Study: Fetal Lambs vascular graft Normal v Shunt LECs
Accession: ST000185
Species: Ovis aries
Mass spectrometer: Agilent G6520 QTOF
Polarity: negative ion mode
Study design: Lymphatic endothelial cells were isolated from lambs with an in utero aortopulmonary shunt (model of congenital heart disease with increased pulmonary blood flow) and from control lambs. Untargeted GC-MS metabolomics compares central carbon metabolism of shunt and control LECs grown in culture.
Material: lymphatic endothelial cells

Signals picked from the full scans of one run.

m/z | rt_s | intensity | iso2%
438.853 | 467 | 1.4e3 | -
202.028 | 467 | 1.2e3 | -
222.026 | 467 | 8.1e2 | -
265.149 | 468 | 1.7e3 | -
199.170 | 468 | 1.7e3 | -
201.116 | 468 | 1.5e3 | -
164.999 | 468 | 1.4e3 | -
867.004 | 468 | 1.1e3 | -
186.966 | 468 | 1.0e3 | -
161.008 | 468 | 8.1e2 | -
438.860 | 469 | 9.4e2 | -
402.980 | 469 | 9.1e2 | -
182.964 | 470 | 1.6e3 | -
323.010 | 470 | 1.3e3 | -
295.226 | 470 | 1.2e3 | -
129.055 | 470 | 9.4e2 | -
264.158 | 471 | 1.6e3 | -
252.902 | 471 | 1.5e3 | -
445.187 | 471 | 1.1e3 | -
412.835 | 471 | 1.1e3 | -
434.881 | 471 | 8.6e2 | -
254.903 | 472 | 1.6e3 | -
691.975 | 472 | 1.2e3 | -
402.975 | 473 | 8.6e2 | -
344.970 | 473 | 8.2e2 | -
164.002 | 473 | 8.2e2 | -
249.975 | 474 | 1.3e3 | -
276.949 | 474 | 1.3e3 | -
1008.030 | 474 | 1.1e3 | -
249.153 | 474 | 1.0e3 | -
232.925 | 475 | 9.5e2 | -
203.003 | 476 | 1.3e3 | -
207.138 | 477 | 8.6e2 | -
305.215 | 478 | 1.8e3 | -
304.988 | 478 | 1.4e3 | -
807.988 | 479 | 1.0e3 | -
269.247 | 479 | 9.5e2 | -
174.955 | 479 | 8.3e2 | -
181.003 | 480 | 1.1e3 | -
196.875 | 480 | 1.1e3 | -
416.813 | 480 | 9.0e2 | -
440.850 | 480 | 8.2e2 | -
414.813 | 481 | 1.1e3 | -
194.986 | 481 | 9.4e2 | -
189.001 | 481 | 9.0e2 | -
706.989 | 482 | 1.4e3 | -
276.945 | 482 | 1.3e3 | -
780.028 | 482 | 1.0e3 | -
176.984 | 482 | 9.5e2 | -
208.073 | 482 | 8.8e2 | -
410.849 | 483 | 1.4e3 | -
280.984 | 484 | 1.3e3 | -
241.216 | 487 | 1.2e3 | -
285.102 | 487 | 1.1e3 | -
232.923 | 487 | 1.0e3 | -
420.862 | 487 | 8.2e2 | -
247.057 | 488 | 1.2e3 | -
235.181 | 488 | 1.1e3 | -
241.219 | 488 | 9.7e2 | -
361.006 | 489 | 9.9e2 | -
1176.234 | 489 | 9.0e2 | -
445.196 | 490 | 1.2e3 | -
968.997 | 490 | 1.1e3 | -
1042.029 | 490 | 8.4e2 | -
243.965 | 491 | 1.1e3 | -
174.954 | 491 | 8.7e2 | -
180.996 | 492 | 1.1e3 | -
202.030 | 492 | 8.8e2 | -
202.997 | 493 | 1.5e3 | -
280.987 | 493 | 1.3e3 | -
295.228 | 493 | 8.8e2 | -
426.833 | 494 | 9.1e2 | -
209.006 | 494 | 9.0e2 | -
196.877 | 495 | 1.2e3 | -
410.853 | 496 | 1.3e3 | -
544.965 | 496 | 1.1e3 | -
218.931 | 496 | 9.6e2 | -
187.098 | 496 | 8.5e2 | -
223.023 | 497 | 8.9e2 | -
186.963 | 498 | 8.7e2 | -
429.240 | 498 | 8.4e2 | -
438.855 | 499 | 1.1e3 | -
984.992 | 499 | 1.0e3 | -
410.847 | 500 | 1.3e3 | -
304.990 | 500 | 1.3e3 | -
194.886 | 500 | 1.1e3 | -
174.962 | 500 | 9.0e2 | -
297.241 | 501 | 1.1e3 | -
172.829 | 502 | 9.5e2 | -
176.045 | 503 | 1.7e3 | -
243.968 | 503 | 1.3e3 | -
445.184 | 503 | 1.0e3 | -
386.818 | 503 | 8.2e2 | -
416.803 | 504 | 9.6e2 | -
277.206 | 504 | 8.2e2 | -
176.987 | 505 | 8.9e2 | -
443.246 | 505 | 8.2e2 | -
170.833 | 506 | 1.3e3 | -
498.877 | 506 | 8.5e2 | -
203.018 | 507 | 1.4e3 | -
184.959 | 507 | 8.6e2 | -
342.958 | 508 | 9.2e2 | -
365.024 | 508 | 8.2e2 | -
706.996 | 509 | 1.5e3 | -
280.985 | 509 | 1.3e3 | -
276.946 | 509 | 1.2e3 | -
222.026 | 509 | 9.1e2 | -
214.144 | 511 | 1.5e3 | -
412.825 | 511 | 1.1e3 | -
424.839 | 512 | 1.2e3 | -
807.991 | 512 | 1.0e3 | -
420.856 | 512 | 8.6e2 | -
194.937 | 513 | 1.3e3 | -
177.041 | 513 | 1.2e3 | -
220.930 | 513 | 8.2e2 | -
250.020 | 514 | 8.5e2 | -
230.985 | 515 | 1.1e3 | -
194.885 | 516 | 1.2e3 | -
408.856 | 516 | 1.1e3 | -
436.865 | 517 | 1.1e3 | -
174.954 | 517 | 8.9e2 | -
291.199 | 518 | 1.3e3 | -
414.811 | 518 | 1.1e3 | -
232.925 | 518 | 1.0e3 | -
180.995 | 518 | 9.5e2 | -
436.857 | 518 | 8.7e2 | -
202.030 | 518 | 8.4e2 | -
256.901 | 519 | 1.1e3 | -
276.950 | 519 | 9.5e2 | -
1176.232 | 519 | 9.3e2 | -
278.939 | 519 | 9.1e2 | -
867.006 | 520 | 1.2e3 | -
412.834 | 520 | 1.1e3 | -
414.817 | 520 | 1.1e3 | -
182.966 | 521 | 1.3e3 | -
130.989 | 521 | 9.9e2 | -
194.985 | 521 | 8.9e2 | -
305.218 | 522 | 1.6e3 | -
426.834 | 522 | 1.0e3 | -
262.932 | 522 | 8.5e2 | -
176.987 | 523 | 9.3e2 | -
177.043 | 523 | 9.0e2 | -
138.019 | 523 | 8.9e2 | -
194.881 | 524 | 1.2e3 | -
138.870 | 524 | 9.6e2 | -
250.148 | 524 | 8.8e2 | -
184.961 | 526 | 9.6e2 | -
138.869 | 526 | 8.7e2 | -
235.181 | 526 | 8.1e2 | -
178.974 | 527 | 1.5e3 | -
412.826 | 527 | 1.1e3 | -
177.040 | 527 | 8.1e2 | -
410.850 | 528 | 1.2e3 | -
706.988 | 529 | 1.4e3 | -
302.986 | 529 | 1.3e3 | -
304.990 | 529 | 1.1e3 | -
241.217 | 530 | 1.2e3 | -
295.228 | 530 | 8.5e2 | -
188.939 | 531 | 1.3e3 | -
161.007 | 532 | 1.8e3 | -
410.845 | 532 | 1.2e3 | -
222.028 | 532 | 8.1e2 | -
605.996 | 533 | 1.7e3 | -
202.028 | 533 | 9.9e2 | -
256.901 | 533 | 9.3e2 | -
218.932 | 533 | 8.3e2 | -
174.957 | 533 | 8.2e2 | -
262.940 | 533 | 8.1e2 | -
130.995 | 534 | 1.2e3 | -
807.992 | 535 | 1.2e3 | -
396.842 | 535 | 9.5e2 | -
323.008 | 535 | 9.2e2 | -
138.019 | 535 | 9.2e2 | -
134.874 | 536 | 1.2e3 | -
280.992 | 536 | 1.1e3 | -
252.903 | 537 | 1.2e3 | -
424.846 | 537 | 9.6e2 | -
146.992 | 538 | 9.5e2 | -
436.862 | 538 | 9.1e2 | -
115.038 | 538 | 8.6e2 | -
230.985 | 539 | 1.2e3 | -
171.102 | 539 | 9.2e2 | -
285.101 | 540 | 1.0e3 | -
422.843 | 541 | 1.3e3 | -
168.836 | 541 | 1.1e3 | -
412.832 | 541 | 9.2e2 | -
202.985 | 542 | 1.3e3 | -
410.842 | 542 | 1.2e3 | -
277.202 | 543 | 9.3e2 | -
269.246 | 545 | 9.2e2 | -
985.002 | 545 | 9.0e2 | -
416.812 | 545 | 8.6e2 | -
408.858 | 546 | 1.1e3 | -
280.986 | 546 | 1.0e3 | -
278.940 | 546 | 8.8e2 | -
217.067 | 547 | 1.1e3 | -
236.002 | 547 | 1.0e3 | -
249.979 | 548 | 1.4e3 | -
252.902 | 548 | 1.4e3 | -
194.990 | 548 | 9.2e2 | -
